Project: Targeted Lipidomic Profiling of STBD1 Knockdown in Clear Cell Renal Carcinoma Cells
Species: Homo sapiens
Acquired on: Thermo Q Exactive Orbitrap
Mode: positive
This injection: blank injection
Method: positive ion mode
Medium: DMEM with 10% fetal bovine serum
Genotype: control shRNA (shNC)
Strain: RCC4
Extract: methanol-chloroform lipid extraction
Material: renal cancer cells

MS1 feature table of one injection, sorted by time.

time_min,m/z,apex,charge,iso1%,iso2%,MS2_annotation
12.70,619.528,7.5e6,1,42,9,
12.70,624.629,2.1e6,1,46,10,
12.70,1216.066,7.3e5,1,81,34,
12.73,647.459,1.3e7,1,46,11,
12.78,645.544,1.1e6,1,46,11,
12.83,815.701,8.9e5,1,50,15,C47H96N2O6P+
12.97,670.611,6.4e6,1,48,10,
12.97,630.619,2.5e6,1,48,-,Cer 42:2;O2; C42H81NO3 [M+H-H2O]+
12.97,648.629,2.4e6,1,47,-,Cer 42:2;O2; C42H81NO3 [M+H]+
13.02,644.596,2.3e6,1,44,11,
13.02,604.603,1.0e6,1,47,12,Cer 40:1;O2; C40H79NO3 [M+H-H2O]+
13.02,622.614,9.1e5,1,40,-,Cer 40:1;O2; C40H79NO3 [M+H]+
13.05,834.680,1.1e7,1,56,16,
13.05,812.698,4.9e6,1,54,14,HexCer 42:1;O2; C48H93NO8 [M+H]+
13.05,794.687,2.1e6,1,54,14,
13.05,632.632,5.8e5,1,46,8,
13.05,850.655,5.3e5,1,53,27,
13.16,670.611,1.4e6,1,44,11,
13.16,648.630,4.8e5,1,44,-,
13.16,630.619,4.8e5,1,43,-,
13.21,906.260,1.6e7,1,86,76,
13.21,933.271,2.6e6,1,90,76,
13.21,947.286,5.2e5,1,93,80,
13.30,565.640,4.6e6,1,42,9,
13.32,672.627,1.1e6,1,46,11,
13.35,650.645,9.5e5,1,53,29,
13.38,646.612,5.2e5,1,46,11,
13.40,836.696,2.0e6,1,56,15,
13.40,814.714,1.0e6,1,52,15,
13.40,624.630,5.0e5,1,45,9,
13.54,658.612,4.3e5,1,46,-,C41H81NNaO3+
13.74,647.559,2.9e6,1,43,10,
13.82,482.954,2.7e6,2,69,-,
13.93,980.279,1.4e7,1,96,91,
13.93,1007.290,2.4e6,1,94,87,
13.96,1022.306,7.3e5,1,85,57,
13.96,1021.305,6.4e5,-,-,-,
14.04,672.627,7.4e6,1,49,11,
14.04,650.645,3.3e6,1,47,11,Cer 42:1;O2; C42H83NO3 [M+H]+
14.04,632.635,3.3e6,1,47,12,Cer 42:1;O2; C42H83NO3 [M+H-H2O]+
14.04,688.601,4.1e5,1,49,14,
14.06,830.664,4.3e5,1,52,21,
14.40,674.643,1.2e6,1,48,11,
14.40,652.661,1.2e6,1,45,12,
14.62,1054.298,1.2e7,1,104,99,
14.62,1081.308,1.6e6,1,102,105,
14.62,1095.324,4.7e5,1,100,104,
14.97,533.527,2.9e6,1,35,6,
15.08,1128.317,1.2e7,1,111,-,
15.08,1155.327,1.5e6,1,112,-,
15.08,1169.343,4.3e5,1,116,-,
15.11,747.807,6.9e5,1,55,-,
15.41,550.592,7.9e5,1,42,-,
15.44,1202.336,8.1e6,1,118,-,
15.44,885.673,1.8e6,1,65,24,
15.44,880.718,1.4e6,1,72,-,
15.44,863.691,1.0e6,1,64,19,
15.44,1229.346,8.7e5,1,113,-,
15.71,561.558,9.9e5,1,37,-,
15.71,775.838,6.0e5,1,57,16,
15.74,1276.355,6.6e6,1,124,-,
15.74,1304.366,7.0e5,1,107,88,
15.74,1303.366,5.2e5,-,-,-,
15.92,794.724,9.3e5,1,53,17,
15.92,799.679,7.7e5,1,56,-,
15.92,768.708,5.9e5,1,48,-,
15.92,773.664,5.1e5,-,-,-,
15.95,820.739,6.0e5,1,60,19,TG 48:2; C51H94O6 [M+NH4]+
15.95,825.695,4.4e5,1,61,19,C51H94O6 [M+Na]+
15.97,1350.375,4.1e6,1,127,-,
16.05,719.574,5.2e5,1,54,-,
16.05,872.771,4.8e5,1,62,-,
16.10,922.786,4.4e5,1,70,-,
16.16,803.869,5.0e6,1,58,18,
16.16,1424.392,2.9e6,1,141,-,
16.16,1453.404,4.5e5,-,-,-,
16.24,924.802,1.1e6,1,61,-,TG 56:6; C59H102O6 [M+NH4]+
16.24,898.786,8.3e5,1,71,-,
16.24,950.817,4.3e5,1,67,-,TG 58:7; C61H104O6 [M+NH4]+
16.26,850.729,2.2e6,1,53,15,
16.29,829.798,2.5e8,1,58,16,
16.29,834.753,2.4e7,1,61,15,
16.29,828.793,1.8e7,-,-,-,
16.29,570.547,1.7e7,1,38,6,
16.29,822.755,8.3e6,1,65,15,TG 48:1; C51H96O6 [M+NH4]+
16.29,523.472,5.3e6,1,39,-,
16.29,1646.518,4.9e6,1,75,45,
16.29,796.739,4.3e6,1,55,-,TG 46:0; C49H94O6 [M+NH4]+
16.29,871.846,4.2e6,1,65,15,
16.29,913.892,3.8e6,1,62,22,
16.29,899.877,3.7e6,1,59,12,
16.29,857.832,2.4e6,1,60,-,
16.29,856.810,2.1e6,-,-,-,
16.29,885.860,1.9e6,1,52,26,
16.29,843.813,1.8e6,1,55,10,
16.29,833.747,1.7e6,-,-,-,
16.29,569.541,1.4e6,-,-,-,
16.29,902.742,7.3e5,1,72,43,
16.29,827.785,6.3e5,-,-,-,
16.29,207.447,5.7e5,-,-,-,
16.29,549.487,5.5e5,1,37,-,
16.29,892.713,5.2e5,1,41,-,
16.29,269.211,4.8e5,-,-,-,
16.29,812.770,4.4e5,-,-,-,
16.31,848.770,6.5e6,1,63,24,TG 50:2; C53H98O6 [M+NH4]+
16.31,827.710,1.1e6,1,59,-,
16.31,801.695,5.5e5,1,38,-,
16.31,577.519,5.1e5,1,27,-,C37H69O4+
16.34,874.786,3.4e6,1,63,22,
16.34,853.726,1.7e6,1,54,17,C53H98O6 [M+Na]+
16.34,879.741,1.6e6,1,53,22,
16.34,700.668,4.3e5,-,-,-,
16.37,900.802,1.4e6,1,75,34,
16.45,862.786,1.5e6,1,62,19,
16.45,836.770,1.3e6,1,57,17,TG 49:1; C52H98O6 [M+NH4]+
16.45,867.742,7.3e5,1,61,18,
16.45,841.726,6.4e5,1,56,18,C52H98O6 [M+Na]+
16.45,810.755,4.9e5,1,56,-,
16.47,1573.431,1.8e6,1,128,-,
16.47,952.833,1.4e6,1,70,-,TG 58:6; C61H106O6 [M+NH4]+
16.47,926.818,8.9e5,1,68,-,TG 56:5; C59H104O6 [M+NH4]+
16.47,888.802,6.9e5,1,57,-,TG 53:3; C56H102O6 [M+NH4]+
16.47,957.788,6.5e5,1,60,18,
16.47,978.849,5.9e5,1,80,29,TG 60:7; C63H108O6 [M+NH4]+
16.56,831.901,2.0e6,1,62,-,
16.61,850.786,3.4e7,1,59,20,
16.61,876.801,3.2e7,1,62,22,TG 52:2; C55H102O6 [M+NH4]+
16.61,824.770,1.9e7,1,57,18,
16.61,902.817,9.8e6,1,75,27,TG 54:3; C57H104O6 [M+NH4]+
16.61,855.741,7.1e6,1,62,19,
16.61,881.757,6.4e6,1,64,19,
16.61,829.725,3.6e6,1,68,21,
16.61,551.503,2.9e6,1,41,-,
16.61,577.519,2.8e6,1,46,-,C37H69O4+
16.61,907.772,2.2e6,1,74,24,
16.61,934.879,1.0e6,1,56,19,
16.61,892.832,9.3e5,1,65,-,
16.61,603.535,8.7e5,1,44,-,C39H71O4+
16.61,960.895,7.4e5,1,87,22,
16.61,920.863,7.2e5,1,65,21,
16.61,918.848,6.6e5,1,69,-,
16.61,871.715,6.0e5,1,52,-,
16.61,897.731,5.2e5,1,88,23,
16.61,946.880,5.2e5,1,70,-,
16.61,908.863,5.1e5,1,68,-,
16.61,932.865,4.7e5,1,45,-,
16.61,579.535,4.3e5,1,21,-,
16.61,906.850,4.1e5,1,62,-,
16.63,928.833,9.4e5,1,60,40,TG 56:4; C59H106O6 [M+NH4]+
16.63,369.351,7.2e5,-,-,-,
16.72,1723.467,8.4e5,-,-,-,
16.72,1721.468,7.1e5,-,-,-,
16.74,864.802,2.6e6,1,62,21,TG 51:1; C54H102O6 [M+NH4]+
16.74,890.817,2.1e6,1,65,-,TG 53:2; C56H104O6 [M+NH4]+
16.74,869.757,1.0e6,1,58,20,
16.74,838.786,9.3e5,1,68,22,TG 49:0; C52H100O6 [M+NH4]+
16.74,895.773,8.2e5,1,61,-,
16.74,980.864,6.8e5,1,73,-,TG 60:6; C63H110O6 [M+NH4]+
16.74,916.833,5.9e5,1,76,-,TG 55:3; C58H106O6 [M+NH4]+
16.74,808.776,5.8e5,1,49,-,C51H102NO5+
16.74,813.731,5.4e5,1,52,-,
16.74,509.493,4.1e5,-,-,-,
16.77,954.848,8.9e5,1,68,-,C61H108O6 [M+NH4]+
16.77,834.791,5.0e5,1,60,-,C53H100O5 [M+NH4]+
16.77,537.524,4.6e5,1,39,-,
16.80,369.352,7.5e7,1,30,4,
16.80,1339.283,2.8e6,-,-,-,
16.80,680.633,2.4e6,-,-,-,
16.80,338.342,6.8e5,1,26,-,C22H44NO+
16.80,663.454,4.1e5,-,-,-,Tris(2;4-di-tert-butylphenyl)phosphate; C42H63O4P [M+H]+
16.85,904.833,2.0e7,1,64,22,TG 54:2; C57H106O6 [M+NH4]+
16.85,930.848,4.1e6,1,68,25,
16.85,909.788,4.0e6,1,59,18,C57H106O6 [M+Na]+
16.85,935.804,6.8e5,1,67,-,
16.88,878.817,4.0e7,1,62,20,TG 52:1; C55H104O6 [M+NH4]+
16.88,852.801,3.0e7,1,59,19,
16.88,883.772,7.0e6,1,59,20,
16.88,857.757,5.7e6,1,58,-,
16.88,579.535,3.3e6,1,42,-,C37H71O4+
16.88,551.503,1.7e6,1,36,7,
16.88,605.550,1.6e6,1,45,-,C39H73O4+
16.88,577.519,1.3e6,1,50,-,C37H69O4+
16.88,817.921,9.3e5,1,62,-,
16.88,920.864,9.2e5,1,63,-,
16.88,962.911,8.9e5,1,74,-,C61H120NO6+
16.88,894.847,8.0e5,1,48,18,
16.88,936.894,7.7e5,1,56,-,
16.88,948.895,7.7e5,1,57,16,
16.88,922.879,6.6e5,1,59,-,
16.88,899.746,5.9e5,-,-,-,
16.88,938.853,5.0e5,1,51,-,
16.88,912.837,4.5e5,1,68,-,
16.88,603.534,4.4e5,1,41,-,
16.88,988.927,4.1e5,1,71,-,
16.90,956.864,4.4e5,1,80,32,TG 58:4; C61H110O6 [M+NH4]+
16.98,836.807,4.1e6,1,57,18,
16.98,563.540,3.9e6,1,40,11,
16.98,841.762,2.7e6,1,57,19,
16.98,892.833,2.1e6,1,67,-,TG 53:1; C56H106O6 [M+NH4]+
16.98,862.823,2.1e6,1,66,24,
